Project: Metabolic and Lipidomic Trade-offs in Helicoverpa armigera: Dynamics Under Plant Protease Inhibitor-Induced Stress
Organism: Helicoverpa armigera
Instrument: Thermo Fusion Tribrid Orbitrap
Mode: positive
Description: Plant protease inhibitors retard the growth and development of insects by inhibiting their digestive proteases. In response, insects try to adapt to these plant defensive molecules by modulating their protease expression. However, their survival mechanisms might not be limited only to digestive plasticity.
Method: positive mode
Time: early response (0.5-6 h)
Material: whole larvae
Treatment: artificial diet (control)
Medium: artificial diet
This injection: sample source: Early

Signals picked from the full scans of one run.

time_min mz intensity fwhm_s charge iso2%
9.65 758.497 9.2e4 17 - -
9.65 226.951 8.7e4 107 - -
9.68 509.081 4.0e5 7 - -
9.68 515.962 4.0e5 7 - -
9.68 733.511 3.5e5 13 1 -
9.68 836.624 2.1e5 17 - -
9.68 804.603 1.7e5 75 - -
9.68 964.693 1.2e5 18 - -
9.68 734.473 9.5e4 9 - -
9.68 785.544 8.5e4 9 - -
9.68 768.518 7.2e4 17 - -
9.68 782.614 5.4e4 15 - -
9.71 762.507 6.9e5 11 1 -
9.71 713.495 3.7e5 24 - -
9.71 605.476 2.5e5 48 1 -
9.71 602.408 1.9e5 15 - -
9.71 512.456 1.5e5 15 - -
9.75 613.444 3.6e5 11 1 -
9.75 864.560 1.5e5 22 - -
9.75 844.508 1.5e5 9 - -
9.78 716.523 6.0e5 24 1 -
9.78 608.489 4.7e5 11 1 -
9.78 573.449 3.8e5 15 - -
9.78 699.544 3.2e5 18 1 -
9.78 366.373 2.2e5 13 - -
9.78 651.518 1.7e5 7 - -
9.78 516.440 1.6e5 9 - -
9.78 512.552 1.5e5 9 - -
9.78 542.478 1.1e5 7 - -
9.78 565.482 9.6e4 47 - -
9.78 673.481 9.3e4 7 - -
9.78 547.434 6.9e4 48 - -
9.81 826.536 7.2e5 11 1 19
9.81 677.533 6.0e5 7 1 -
9.81 427.378 4.0e5 13 - -
9.81 850.458 4.0e5 9 1 -
9.81 619.505 3.1e5 13 1 -
9.81 619.491 3.0e5 13 1 -
9.81 603.460 2.8e5 24 1 -
9.81 613.423 2.2e5 13 - -
